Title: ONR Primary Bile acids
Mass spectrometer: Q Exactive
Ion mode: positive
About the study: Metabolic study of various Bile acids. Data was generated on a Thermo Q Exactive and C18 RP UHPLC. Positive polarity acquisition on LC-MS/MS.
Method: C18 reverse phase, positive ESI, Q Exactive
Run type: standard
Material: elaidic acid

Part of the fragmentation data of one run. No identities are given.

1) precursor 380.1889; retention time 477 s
strong (>30%): 191.001 339.163
medium (5-30%): 64.913 128.015 163.092 173.026 176.985 183.047 189.005 203.023 205.017 231.031 312.828 337.148 338.171 340.167

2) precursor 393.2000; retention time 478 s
strong (>30%): 325.211
medium (5-30%): 307.690 335.167
weak (<5%): 55.908 295.921

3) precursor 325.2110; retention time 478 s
strong (>30%): 325.211
weak (<5%): 96.875 151.944 248.129

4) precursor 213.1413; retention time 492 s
strong (>30%): 149.940
medium (5-30%): 88.076 90.903 131.930 145.043 167.951 172.956 213.142
weak (<5%): 129.048 148.944

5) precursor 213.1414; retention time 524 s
strong (>30%): 149.940 213.142
medium (5-30%): 88.076 90.903 129.048 131.930 145.043 167.951 172.956 195.131
weak (<5%): 141.000

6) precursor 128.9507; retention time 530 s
strong (>30%): 86.007 111.968
medium (5-30%): 55.935 59.931 85.007 88.932 95.012 104.952 112.967 118.967 124.953 128.951
weak (<5%): 59.061 72.937 87.092 88.076 94.012 106.942

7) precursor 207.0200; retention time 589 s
strong (>30%): 115.964 133.975
medium (5-30%): 165.991 184.002
weak (<5%): 116.972

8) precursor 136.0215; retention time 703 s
strong (>30%): 136.022
weak (<5%): 52.901 54.982 84.029 108.081 109.076 117.981 118.065 130.057

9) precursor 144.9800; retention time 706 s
strong (>30%): 121.966
medium (5-30%): 62.929 103.955
weak (<5%): 144.982

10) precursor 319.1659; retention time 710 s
strong (>30%): 319.166
medium (5-30%): 64.978 90.977
weak (<5%): 64.981 81.057 84.086 219.136
